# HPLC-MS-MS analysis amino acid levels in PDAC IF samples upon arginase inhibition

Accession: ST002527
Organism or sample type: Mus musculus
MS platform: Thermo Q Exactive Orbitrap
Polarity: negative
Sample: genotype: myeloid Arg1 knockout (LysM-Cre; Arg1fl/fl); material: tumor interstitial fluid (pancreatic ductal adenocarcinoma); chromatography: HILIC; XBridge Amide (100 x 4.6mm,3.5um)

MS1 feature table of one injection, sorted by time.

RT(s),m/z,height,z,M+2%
864,124.040,4.3e5,-,-
866,74.025,3.8e5,-,-
866,89.015,6.6e4,-,-
866,241.030,1.8e4,-,-
866,101.036,1.3e4,-,-
867,129.056,3.6e5,-,-
867,105.046,1.1e5,-,-
867,89.048,9.4e4,-,-
867,119.031,2.5e4,-,-
867,60.020,2.5e4,-,-
867,298.949,1.6e4,-,-
867,241.217,1.3e4,-,-
869,98.967,5.3e5,-,-
869,125.900,5.0e4,-,-
869,141.013,3.8e4,-,-
869,154.996,2.0e4,-,-
869,279.000,1.4e4,-,-
871,61.987,3.0e4,-,-
874,89.014,7.4e4,-,-
874,114.936,5.1e4,-,-
874,119.039,2.7e4,-,-
874,173.118,1.4e4,-,-
875,199.134,1.3e4,-,-
877,75.009,4.8e5,-,-
877,89.417,2.5e4,-,-
877,148.033,1.6e4,-,-
878,92.035,1.9e5,-,-
880,141.009,1.4e4,-,-
881,98.967,5.3e5,-,-
881,105.046,1.1e5,-,-
883,129.056,3.9e5,-,-
883,89.015,6.3e4,-,-
884,89.048,9.2e4,-,-
889,185.046,1.3e4,-,-
892,75.009,5.3e5,-,-
893,105.046,1.1e5,-,-
